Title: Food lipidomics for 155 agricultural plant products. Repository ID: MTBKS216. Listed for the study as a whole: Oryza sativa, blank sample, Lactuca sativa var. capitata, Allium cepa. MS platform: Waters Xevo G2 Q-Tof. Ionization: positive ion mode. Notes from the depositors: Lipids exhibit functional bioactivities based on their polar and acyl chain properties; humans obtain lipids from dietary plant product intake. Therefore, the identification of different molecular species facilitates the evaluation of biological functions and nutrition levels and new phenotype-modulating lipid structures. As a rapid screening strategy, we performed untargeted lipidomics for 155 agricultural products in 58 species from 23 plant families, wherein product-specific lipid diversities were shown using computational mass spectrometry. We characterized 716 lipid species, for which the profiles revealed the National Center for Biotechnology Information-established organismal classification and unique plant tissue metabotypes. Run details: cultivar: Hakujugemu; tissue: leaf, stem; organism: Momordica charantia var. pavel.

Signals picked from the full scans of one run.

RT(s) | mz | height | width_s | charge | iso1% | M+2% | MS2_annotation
14 | 184.081 | 1.7e3 | 4 | - | - | - |
15 | 118.086 | 2.1e3 | 4 | - | - | - |
16 | 155.154 | 2.8e3 | 4 | - | - | - |
16 | 104.106 | 2.5e3 | 3 | - | - | - |
16 | 156.040 | 1.7e3 | 4 | - | - | - |
17 | 189.040 | 3.7e3 | 6 | - | - | - |
17 | 136.061 | 2.7e3 | 6 | 1 | 12 | 107 |
17 | 259.022 | 2.1e3 | 4 | 1 | 13 | - |
18 | 291.047 | 1.9e4 | 4 | 1 | 11 | 10 |
18 | 263.019 | 1.8e3 | 4 | - | - | - |
18 | 263.014 | 1.6e3 | 2 | - | - | - |
19 | 275.072 | 4.9e3 | 4 | - | - | - |
19 | 217.072 | 1.7e3 | 6 | - | - | - |
19 | 165.102 | 3.8e3 | 5 | - | - | - |
19 | 217.069 | 2.5e3 | 4 | - | - | - |
19 | 251.138 | 2.2e3 | 3 | - | - | - |
19 | 203.122 | 1.9e3 | 2 | - | - | - |
19 | 485.177 | 2.6e3 | 4 | - | - | - |
20 | 200.071 | 2.0e3 | 5 | - | - | - |
20 | 202.123 | 5.1e3 | 3 | - | - | - |
21 | 464.248 | 4.3e3 | 5 | 1 | 32 | - |
23 | 217.048 | 7.4e3 | 6 | 1 | 12 | - |
23 | 247.059 | 2.8e3 | 5 | 1 | 17 | - |
30 | 814.496 | 3.8e3 | 8 | 1 | 52 | - |
35 | 812.478 | 1.7e3 | 9 | 1 | 42 | - |
37 | 269.199 | 1.9e4 | 8 | 1 | 21 | 2 | C18H24N2 [M+H]+
38 | 225.195 | 3.2e3 | 8 | - | - | - |
42 | 419.331 | 3.8e3 | 9 | - | - | - |
42 | 652.443 | 2.6e3 | 10 | 1 | 42 | - |
42 | 657.398 | 1.9e3 | 8 | 1 | 43 | - |
42 | 858.519 | 3.4e3 | 9 | 1 | 42 | - |
43 | 437.339 | 3.9e3 | 9 | - | - | - |
45 | 218.153 | 1.8e3 | 7 | - | - | - |
48 | 268.190 | 1.3e4 | 7 | - | - | - |
48 | 267.185 | 3.2e4 | 6 | - | - | - |
49 | 227.064 | 3.1e3 | 8 | 1 | 19 | - |
53 | 437.345 | 1.8e3 | 4 | - | - | - |
55 | 324.235 | 1.8e3 | 8 | - | - | - |
57 | 227.162 | 1.7e3 | 3 | - | - | - |
57 | 452.321 | 1.2e4 | 8 | - | - | - |
58 | 437.340 | 2.5e3 | 9 | - | - | - |
59 | 419.331 | 2.1e3 | 9 | - | - | - |
60 | 453.324 | 3.0e3 | 8 | - | - | - |
62 | 652.438 | 3.1e3 | 7 | 1 | 30 | - |
62 | 657.391 | 2.0e3 | 8 | - | - | - |
63 | 652.443 | 2.0e3 | 3 | - | - | - |
75 | 161.066 | 1.6e3 | 2 | - | - | - |
76 | 105.001 | 1.7e3 | 6 | - | - | - |
77 | 161.063 | 2.1e3 | 5 | - | - | - |
78 | 316.283 | 3.2e3 | 6 | - | - | - |
78 | 309.118 | 8.3e3 | 6 | 1 | 21 | - |
79 | 149.024 | 5.0e3 | 6 | 1 | 13 | - |
79 | 279.159 | 2.5e3 | 5 | 1 | 9 | 12 |
80 | 518.322 | 1.3e4 | 8 | 1 | 28 | - | LPC 18:3, C26H48NO7P [M+H]+
83 | 476.275 | 1.9e3 | 6 | - | - | - |
84 | 519.327 | 2.4e3 | 3 | - | - | - |
92 | 318.298 | 5.5e3 | 5 | - | - | - |
93 | 409.272 | 2.1e3 | 5 | - | - | - |
94 | 1040.816 | 2.0e3 | 4 | 2 | 64 | - |
95 | 1040.320 | 1.9e3 | 4 | - | - | - |
97 | 583.412 | 3.5e3 | 9 | - | - | - |
97 | 520.337 | 4.9e3 | 6 | - | - | - |
99 | 521.341 | 1.7e3 | 4 | - | - | - |
100 | 403.231 | 3.5e3 | 4 | - | - | - |
100 | 329.158 | 2.0e3 | 3 | - | - | - |
104 | 1036.321 | 1.8e3 | 2 | 2 | 89 | - |
104 | 1036.573 | 1.8e3 | 4 | 2 | 83 | - |
105 | 302.305 | 2.0e3 | 2 | - | - | - |
106 | 618.425 | 5.1e3 | 4 | 1 | 49 | - |
108 | 583.414 | 1.7e3 | 4 | - | - | - |
109 | 274.158 | 4.0e3 | 4 | - | - | - |
110 | 545.349 | 2.9e3 | 4 | - | - | - |
110 | 504.322 | 1.4e4 | 4 | 1 | 29 | - |
110 | 228.232 | 5.0e3 | 4 | - | - | - |
110 | 546.367 | 3.4e3 | 4 | - | - | - |
110 | 532.352 | 1.9e3 | 4 | 1 | 29 | - |
110 | 547.362 | 1.7e3 | 2 | - | - | - |
111 | 487.294 | 5.6e3 | 4 | 1 | 38 | 5 |
111 | 546.360 | 2.5e3 | 4 | - | - | - |
114 | 740.465 | 2.5e3 | 2 | 1 | 70 | - |
114 | 745.414 | 1.7e3 | 4 | 1 | 41 | 32 |
114 | 618.426 | 2.9e3 | 4 | 1 | 45 | - |
114 | 758.462 | 1.7e3 | 5 | 1 | 43 | - |
115 | 740.454 | 4.2e3 | 4 | - | - | - |
116 | 496.338 | 1.2e4 | 4 | 1 | 26 | - | LPC 16:0, C24H50NO7P [M+H]+
117 | 454.292 | 3.1e3 | 4 | - | - | - |
118 | 1036.570 | 1.6e4 | 3 | 1 | 20 | - |
118 | 1036.318 | 1.3e4 | 3 | 2 | 112 | - |
118 | 1037.070 | 9.3e3 | 3 | 1 | 7 | - |
118 | 1036.065 | 4.7e3 | 4 | - | - | - |
119 | 1040.072 | 1.8e3 | 2 | 2 | 106 | - |
120 | 393.276 | 2.9e3 | 2 | - | - | - |
120 | 261.222 | 2.3e3 | 7 | - | - | - |
121 | 353.268 | 7.8e3 | 7 | 1 | 24 | - |
121 | 370.293 | 1.9e3 | 3 | 1 | 14 | - |
121 | 375.258 | 3.6e3 | 3 | - | - | - |
121 | 274.159 | 1.9e3 | 4 | 1 | 18 | - |
124 | 619.431 | 1.1e4 | 3 | 1 | 38 | 7 |
124 | 618.426 | 1.1e4 | 4 | - | - | - |
126 | 1032.571 | 3.9e4 | 3 | 2 | 64 | - |
126 | 1032.320 | 3.2e4 | 3 | 2 | 114 | - |
126 | 1375.760 | 2.7e3 | 3 | 3 | 253 | - |
126 | 1032.069 | 1.4e4 | 3 | - | - | - |
126 | 798.491 | 3.1e3 | 6 | 1 | 71 | 8 |
127 | 1036.079 | 4.6e3 | 5 | 2 | 82 | - |
127 | 1035.824 | 4.1e3 | 4 | 1 | 66 | - |
127 | 1035.579 | 1.7e3 | 5 | - | - | - |
127 | 1036.576 | 3.3e3 | 5 | 1 | 34 | - |
128 | 646.456 | 6.1e3 | 10 | 1 | 38 | - |
128 | 799.495 | 1.7e3 | 5 | 1 | 15 | - |
129 | 285.223 | 1.8e3 | 5 | - | - | - |
131 | 856.543 | 5.0e3 | 3 | 1 | 30 | 22 |
131 | 840.538 | 1.7e3 | 3 | - | - | - |
131 | 566.380 | 1.9e5 | 5 | 1 | 33 | 7 |
131 | 588.362 | 1.7e3 | 4 | 1 | 26 | - |
136 | 617.417 | 5.0e3 | 9 | - | - | - |
139 | 301.238 | 2.1e3 | 4 | - | - | - |
140 | 315.251 | 2.0e4 | 6 | - | - | - |
141 | 646.456 | 1.2e4 | 7 | 1 | 61 | 14 |
141 | 726.476 | 6.9e3 | 3 | 1 | 45 | - |
142 | 1163.329 | 1.1e4 | 4 | 3 | 112 | - |
144 | 256.263 | 2.5e4 | 4 | - | - | - |
145 | 826.520 | 5.2e3 | 5 | 1 | 49 | 11 |
145 | 619.431 | 3.7e3 | 7 | - | - | - |
145 | 1152.657 | 2.6e3 | 4 | 3 | 108 | - |
147 | 784.470 | 4.3e3 | 4 | - | - | - |
147 | 524.365 | 2.6e3 | 5 | - | - | - |
153 | 1157.666 | 1.7e4 | 4 | 3 | 195 | - |
153 | 1159.664 | 3.8e3 | 4 | - | - | - |
154 | 583.412 | 4.2e4 | 10 | 1 | 44 | - |
156 | 601.421 | 1.3e5 | 9 | 1 | 39 | 5 | C40H57O4+
156 | 600.415 | 7.5e4 | 11 | - | - | - |
156 | 565.402 | 1.3e4 | 9 | 1 | 52 | 15 |
156 | 599.407 | 8.5e3 | 9 | - | - | - |
156 | 181.123 | 5.6e3 | 10 | 1 | 11 | - |
158 | 820.543 | 2.3e4 | 7 | 1 | 49 | - |
158 | 419.779 | 1.3e4 | 7 | 2 | 48 | - |
158 | 824.545 | 2.5e3 | 8 | - | - | - |
158 | 418.773 | 2.2e3 | 7 | 2 | 69 | - |
158 | 427.778 | 1.7e3 | 8 | 2 | 56 | - |
160 | 840.542 | 1.9e3 | 9 | 1 | 36 | - |
163 | 1072.544 | 3.5e3 | 5 | - | - | - |
163 | 1073.211 | 3.3e3 | 5 | - | - | - |
164 | 601.422 | 1.9e5 | 5 | 1 | 41 | 9 | C40H57O4+
165 | 986.601 | 7.8e3 | 5 | 1 | 58 | 19 |
165 | 585.431 | 3.6e3 | 15 | - | - | - |
167 | 630.462 | 3.9e3 | 28 | - | - | - |
167 | 805.535 | 1.9e3 | 7 | - | - | - |
168 | 762.493 | 1.1e4 | 4 | - | - | - |
168 | 810.529 | 3.7e3 | 5 | 1 | 62 | 19 |
169 | 284.294 | 3.8e4 | 5 | 1 | 19 | - |
170 | 822.565 | 8.7e3 | 9 | 1 | 37 | - |
170 | 420.789 | 4.2e3 | 9 | 2 | 47 | - |
173 | 441.795 | 5.4e3 | 8 | 2 | 54 | - |
173 | 432.790 | 3.1e3 | 8 | 2 | 41 | - |
173 | 228.195 | 3.1e3 | 6 | - | - | - |
174 | 848.582 | 4.4e4 | 8 | 1 | 49 | - |
174 | 806.537 | 2.6e4 | 8 | 1 | 49 | - |
174 | 433.798 | 2.4e4 | 8 | 2 | 52 | - |
174 | 491.351 | 2.0e3 | 10 | - | - | - |
174 | 184.074 | 2.0e3 | 11 | - | - | - |
176 | 410.777 | 8.6e3 | 8 | 2 | 38 | - |
176 | 821.557 | 5.5e3 | 10 | - | - | - |
176 | 413.275 | 2.9e3 | 8 | 2 | 25 | - |
178 | 825.560 | 2.1e4 | 7 | 1 | 33 | - |
179 | 808.556 | 1.1e4 | 6 | - | - | - |
179 | 773.520 | 1.0e4 | 6 | 1 | 42 | - |
179 | 611.467 | 9.6e3 | 6 | - | - | - |
179 | 829.504 | 3.9e3 | 10 | - | - | - |
179 | 813.516 | 3.8e3 | 6 | - | - | - |
179 | 573.416 | 3.3e3 | 5 | - | - | - |
182 | 590.443 | 5.4e3 | 5 | 1 | 34 | - |
182 | 798.561 | 2.9e3 | 7 | - | - | - |
182 | 789.514 | 2.1e3 | 9 | - | - | - |
182 | 595.396 | 1.7e3 | 4 | - | - | - |
182 | 181.122 | 4.0e3 | 17 | 1 | 13 | - |
182 | 393.350 | 2.2e3 | 8 | 1 | 40 | - |
183 | 629.457 | 8.7e3 | 22 | - | - | - |
185 | 850.594 | 9.4e3 | 14 | 1 | 47 | 13 |
185 | 434.804 | 5.3e3 | 8 | 2 | 53 | - |
185 | 964.626 | 1.9e3 | 4 | - | - | - |
186 | 585.429 | 2.8e4 | 8 | 1 | 41 | - | C40H57O3+
186 | 584.420 | 1.3e4 | 10 | - | - | - |
186 | 411.782 | 2.6e3 | 10 | - | - | - |
187 | 391.283 | 3.8e4 | 8 | 1 | 32 | 5 |
187 | 149.023 | 1.1e4 | 9 | - | - | - |
187 | 167.033 | 4.8e3 | 8 | - | - | - |
187 | 279.157 | 4.8e3 | 7 | - | - | - |
187 | 450.354 | 3.1e3 | 9 | - | - | - |
189 | 592.456 | 3.5e4 | 8 | 1 | 39 | - | C35H62NO6+
189 | 575.430 | 1.6e4 | 11 | - | - | - |
189 | 788.543 | 8.7e3 | 7 | 1 | 35 | - |
189 | 413.380 | 4.4e3 | 7 | - | - | - |
189 | 772.547 | 3.1e3 | 8 | - | - | - |
189 | 770.532 | 1.9e3 | 7 | - | - | - |
191 | 395.366 | 2.6e4 | 8 | 1 | 31 | - |
191 | 848.580 | 2.3e4 | 9 | 1 | 51 | - |
191 | 808.552 | 1.3e4 | 12 | 1 | 46 | 17 |
191 | 424.791 | 1.3e4 | 9 | 2 | 59 | - |
191 | 806.532 | 1.2e4 | 10 | 1 | 55 | - |
191 | 333.259 | 3.4e3 | 12 | 1 | 16 | - |
191 | 404.270 | 2.5e3 | 8 | - | - | - |
191 | 371.313 | 2.3e3 | 9 | - | - | - |
193 | 826.596 | 4.4e4 | 11 | 1 | 46 | 14 |
193 | 858.528 | 2.3e4 | 6 | - | - | - |
193 | 422.804 | 1.3e4 | 8 | 2 | 57 | - |
193 | 430.801 | 8.8e3 | 10 | 2 | 51 | - |
193 | 409.779 | 6.2e3 | 6 | - | - | - |
193 | 689.499 | 2.1e3 | 14 | 1 | 48 | - |
196 | 784.548 | 7.6e4 | 8 | 1 | 47 | - |
196 | 926.587 | 1.7e4 | 6 | - | - | - |
196 | 401.781 | 9.7e3 | 8 | 2 | 42 | - |
196 | 661.541 | 3.2e3 | 8 | - | - | - |
196 | 798.568 | 2.1e3 | 20 | - | - | - |
196 | 142.025 | 1.7e3 | 10 | - | - | - |
197 | 790.560 | 1.7e3 | 7 | 1 | 49 | - |
199 | 832.521 | 5.0e3 | 10 | 1 | 52 | - |
200 | 738.506 | 3.4e3 | 7 | - | - | - |
200 | 425.799 | 3.9e3 | 7 | 2 | 49 | - |
201 | 750.506 | 8.1e3 | 5 | 1 | 46 | - |
201 | 338.341 | 6.4e4 | 4 | 1 | 24 | 3 |
201 | 675.677 | 6.4e3 | 3 | - | - | - |
201 | 321.313 | 1.7e3 | 7 | - | - | - |
203 | 848.574 | 3.2e3 | 4 | - | - | - |
203 | 794.533 | 1.8e3 | 5 | - | - | - |
204 | 858.538 | 2.9e4 | 4 | 1 | 51 | - |
204 | 940.599 | 2.5e4 | 4 | 1 | 62 | - | DGDG 35:6, C50H82O15 [M+NH4]+
204 | 952.605 | 3.5e3 | 6 | - | - | - |
204 | 755.532 | 3.1e3 | 9 | - | - | - |
204 | 594.471 | 2.2e3 | 6 | - | - | - |
205 | 874.545 | 6.9e3 | 4 | - | - | - |
205 | 597.488 | 3.0e3 | 5 | - | - | - |
205 | 788.533 | 2.0e3 | 6 | - | - | - |
208 | 569.433 | 4.5e4 | 17 | 1 | 45 | - |
208 | 953.564 | 2.0e4 | 5 | - | - | - |
208 | 413.800 | 6.6e3 | 7 | - | - | - |
208 | 338.284 | 3.5e3 | 7 | - | - | - |
210 | 551.424 | 4.1e5 | 8 | 1 | 42 | 10 |
210 | 568.426 | 7.1e4 | 9 | - | - | - |
210 | 569.431 | 5.9e4 | 11 | 1 | 34 | - |
210 | 724.490 | 3.1e4 | 6 | - | - | - |
210 | 567.419 | 1.6e4 | 8 | - | - | - |
210 | 410.777 | 1.4e4 | 8 | 2 | 55 | - |
210 | 627.472 | 5.1e3 | 12 | - | - | - |
210 | 322.267 | 5.1e3 | 9 | 2 | 39 | - |
210 | 827.596 | 4.6e3 | 8 | - | - | - |
210 | 707.462 | 4.3e3 | 6 | - | - | - |
210 | 392.776 | 3.9e3 | 9 | - | - | - |
212 | 954.614 | 1.6e6 | 6 | 1 | 53 | 17 |
212 | 835.540 | 4.1e4 | 6 | 1 | 39 | - |
212 | 764.528 | 2.7e4 | 15 | 1 | 58 | - |
212 | 820.549 | 1.2e4 | 8 | 1 | 58 | - |
212 | 752.522 | 7.0e3 | 8 | - | - | - |
212 | 595.472 | 5.4e3 | 13 | - | - | - |
212 | 959.561 | 1.7e3 | 8 | - | - | - |
214 | 760.511 | 1.3e5 | 12 | 1 | 43 | - |
214 | 571.471 | 6.4e4 | 6 | 1 | 39 | - |
214 | 850.544 | 6.1e4 | 10 | 1 | 49 | - |
214 | 743.485 | 5.6e4 | 6 | - | - | - |
214 | 1485.985 | 8.9e3 | 8 | - | - | - |
214 | 801.538 | 6.2e3 | 8 | - | - | - |
214 | 746.490 | 1.7e3 | 8 | - | - | - |
216 | 778.537 | 1.9e6 | 9 | 1 | 47 | - | PC 36:6, C44H76NO8P [M+H]+
216 | 1556.073 | 4.3e4 | 8 | 1 | 90 | - |
216 | 876.559 | 7.6e3 | 11 | - | - | - |
216 | 1485.002 | 3.3e3 | 8 | - | - | - |
218 | 736.490 | 2.7e5 | 7 | 1 | 48 | 13 | PE 36:6, C41H70NO8P [M+H]+
218 | 573.486 | 5.5e4 | 13 | 1 | 38 | 9 |
218 | 1523.033 | 2.3e4 | 9 | 1 | 88 | - |
220 | 762.526 | 9.2e4 | 9 | 1 | 46 | - | PG 34:3, C40H73O10P [M+NH4]+
220 | 745.499 | 4.5e4 | 13 | - | - | - | C40H73O10P [M+H]+
220 | 728.520 | 2.2e4 | 9 | 1 | 43 | - |
220 | 1487.008 | 8.4e3 | 7 | - | - | - |
220 | 686.475 | 3.7e3 | 11 | 1 | 38 | - |
220 | 1491.013 | 1.8e3 | 24 | - | - | - |
223 | 754.536 | 1.2e5 | 7 | 1 | 49 | 14 |
223 | 956.629 | 8.7e4 | 7 | 1 | 56 | - |
223 | 551.423 | 7.4e4 | 7 | 1 | 44 | - |
223 | 766.543 | 5.9e4 | 9 | 1 | 51 | - |
223 | 852.556 | 2.9e4 | 11 | - | - | - |
223 | 568.425 | 2.5e4 | 7 | - | - | - |
223 | 726.504 | 1.8e4 | 7 | 1 | 45 | - |
223 | 758.495 | 8.5e3 | 13 | 1 | 48 | - |
223 | 790.546 | 6.6e3 | 9 | - | - | - |
223 | 822.560 | 5.5e3 | 13 | 1 | 49 | - |
223 | 709.478 | 2.7e3 | 11 | - | - | - |
223 | 412.285 | 2.6e3 | 7 | - | - | - |
225 | 429.371 | 3.6e4 | 9 | - | - | - |
225 | 424.791 | 2.9e4 | 7 | 2 | 52 | - |
225 | 848.577 | 2.6e4 | 9 | 1 | 52 | - |
225 | 712.491 | 8.0e3 | 7 | - | - | - |
225 | 807.539 | 7.5e3 | 9 | - | - | - |
225 | 683.520 | 2.3e3 | 9 | - | - | - |
225 | 741.516 | 1.7e3 | 19 | - | - | - |
227 | 714.549 | 1.5e5 | 6 | - | - | - |
227 | 696.539 | 5.9e4 | 6 | - | - | - |
227 | 597.481 | 1.9e3 | 13 | - | - | - |
229 | 792.560 | 3.1e6 | 6 | 1 | 52 | 15 |
229 | 780.552 | 4.2e5 | 11 | 1 | 48 | - | C44H78NO8P [M+H]+
229 | 613.482 | 3.2e5 | 6 | 1 | 42 | 10 | C39H64O5 [M+H]+
229 | 775.534 | 3.6e4 | 9 | 1 | 48 | - |
229 | 335.258 | 2.9e4 | 9 | 1 | 21 | - |
229 | 1477.039 | 1.8e4 | 15 | - | - | - |
229 | 833.589 | 1.8e4 | 9 | 1 | 50 | - |
229 | 595.472 | 1.7e4 | 6 | - | - | - |
229 | 862.569 | 1.3e4 | 9 | - | - | - |
229 | 337.273 | 6.2e3 | 9 | - | - | - |
229 | 1540.075 | 3.4e3 | 20 | - | - | - |
229 | 814.561 | 2.2e3 | 13 | - | - | - |
231 | 702.506 | 5.6e4 | 9 | 1 | 42 | - |
231 | 1465.028 | 2.4e4 | 11 | 1 | 89 | 41 |
231 | 879.580 | 6.1e3 | 9 | - | - | - |
231 | 601.517 | 5.6e3 | 11 | - | - | - |
231 | 784.558 | 5.5e3 | 9 | - | - | - |
231 | 744.538 | 2.9e3 | 9 | - | - | - |
231 | 1518.040 | 1.9e3 | 13 | - | - | - |
233 | 932.629 | 5.9e5 | 6 | 1 | 52 | - |
233 | 549.486 | 1.5e5 | 9 | 1 | 39 | - |
233 | 721.500 | 8.1e4 | 9 | - | - | - |
233 | 739.529 | 6.1e4 | 13 | - | - | - |
233 | 698.554 | 3.7e4 | 9 | - | - | - |
233 | 589.482 | 2.5e4 | 7 | - | - | - |
233 | 730.537 | 1.3e4 | 9 | - | - | - |
233 | 1459.016 | 1.2e4 | 9 | - | - | - |
233 | 753.551 | 1.1e4 | 11 | - | - | - |
233 | 1502.044 | 9.8e3 | 9 | - | - | - |
233 | 1489.055 | 7.8e3 | 13 | - | - | - |
233 | 771.573 | 4.9e3 | 7 | - | - | - |
233 | 688.488 | 3.2e3 | 13 | - | - | - |
233 | 1464.018 | 3.0e3 | 24 | - | - | - |
233 | 1453.039 | 2.5e3 | 7 | - | - | - |
235 | 958.646 | 6.8e4 | 13 | - | - | - |
235 | 764.542 | 6.3e4 | 7 | 1 | 44 | - |
235 | 575.503 | 4.9e4 | 7 | 1 | 41 | - |
235 | 747.516 | 3.4e4 | 7 | 1 | 49 | - |
235 | 1503.064 | 2.7e4 | 9 | 1 | 87 | 43 |
235 | 806.565 | 1.1e4 | 9 | 1 | 46 | - |
235 | 1441.028 | 9.7e3 | 9 | - | - | - |
235 | 877.646 | 4.8e3 | 7 | - | - | - |
235 | 850.592 | 4.3e3 | 11 | 1 | 34 | - |
235 | 1507.082 | 3.8e3 | 24 | - | - | - |
235 | 1511.068 | 3.1e3 | 13 | - | - | - |
235 | 1486.057 | 2.0e3 | 22 | - | - | - |
238 | 756.552 | 2.5e6 | 9 | 1 | 46 | 11 | PC 34:3, C42H78NO8P [M+H]+
238 | 1512.099 | 1.1e5 | 7 | 1 | 89 | 45 |
238 | 551.502 | 1.0e5 | 7 | 1 | 37 | 8 |
238 | 740.540 | 8.4e4 | 7 | - | - | - | PG 32:0, C38H75O10P [M+NH4]+
238 | 723.514 | 4.9e4 | 9 | - | - | - |
238 | 1479.063 | 4.1e4 | 9 | - | - | - |
238 | 1437.017 | 1.9e4 | 9 | - | - | - |
238 | 1481.072 | 1.7e4 | 15 | - | - | - |
238 | 908.628 | 6.9e3 | 9 | - | - | - |
238 | 1461.019 | 5.5e3 | 17 | 1 | 106 | - |
238 | 757.845 | 3.6e3 | 7 | - | - | - |
238 | 1536.100 | 2.9e3 | 9 | 1 | 81 | - |
238 | 895.662 | 2.8e3 | 9 | - | - | - |
238 | 911.668 | 2.8e3 | 13 | - | - | - |
238 | 1440.029 | 2.1e3 | 11 | - | - | - |
238 | 756.265 | 1.7e3 | 9 | - | - | - |
238 | 790.554 | 1.7e3 | 7 | - | - | - |
240 | 714.505 | 9.6e5 | 9 | 1 | 42 | 11 |
240 | 794.576 | 3.0e5 | 6 | 1 | 51 | 15 |
240 | 1428.005 | 1.3e5 | 13 | 1 | 85 | - |
240 | 1470.054 | 7.9e4 | 9 | - | - | - |
240 | 742.537 | 4.4e4 | 11 | 1 | 40 | 23 |
240 | 615.497 | 3.3e4 | 6 | 1 | 45 | - |
240 | 1491.048 | 2.3e4 | 11 | 1 | 97 | 44 |
240 | 1498.080 | 1.2e4 | 8 | 1 | 51 | 28 |
240 | 1473.059 | 1.1e4 | 11 | 1 | 24 | - |
240 | 728.522 | 1.0e4 | 18 | 1 | 33 | - |
240 | 1534.097 | 6.6e3 | 9 | - | - | - |
242 | 782.567 | 4.3e5 | 10 | 1 | 49 | - |
242 | 577.518 | 4.6e4 | 6 | - | - | - |
242 | 749.532 | 2.7e4 | 8 | - | - | - |
242 | 704.521 | 2.0e4 | 8 | 1 | 40 | 16 |
242 | 1496.069 | 1.6e4 | 8 | - | - | - |
242 | 1463.038 | 1.4e4 | 8 | - | - | - |
242 | 1538.116 | 1.2e4 | 11 | 1 | 87 | - |
242 | 1443.040 | 7.2e3 | 15 | - | - | - |
242 | 946.639 | 5.7e3 | 15 | - | - | - |
242 | 1454.031 | 5.6e3 | 13 | 1 | 99 | - |
242 | 814.606 | 5.0e3 | 13 | 1 | 45 | - |
242 | 1531.096 | 2.6e3 | 15 | - | - | - |
242 | 752.538 | 2.4e3 | 8 | - | - | - |
242 | 1445.050 | 2.4e3 | 13 | - | - | - |
242 | 1524.101 | 2.0e3 | 10 | - | - | - |
242 | 1541.116 | 2.0e3 | 8 | - | - | - |
242 | 1523.061 | 1.7e3 | 13 | - | - | - |
244 | 934.644 | 3.4e4 | 10 | - | - | - |
244 | 936.652 | 5.6e3 | 11 | - | - | - |
244 | 840.623 | 2.6e3 | 13 | - | - | - |
244 | 1417.034 | 1.7e3 | 17 | - | - | - |
246 | 732.552 | 5.4e4 | 9 | 1 | 46 | - |
246 | 322.267 | 2.3e4 | 11 | 2 | 38 | - |
246 | 413.798 | 1.2e4 | 11 | 2 | 48 | - |
246 | 690.506 | 1.2e4 | 7 | - | - | - |
246 | 826.595 | 1.1e4 | 11 | 1 | 51 | - |
246 | 393.276 | 8.3e3 | 7 | 2 | 32 | - |
246 | 429.375 | 3.1e3 | 15 | - | - | - |
248 | 808.584 | 1.7e4 | 13 | 1 | 50 | - |
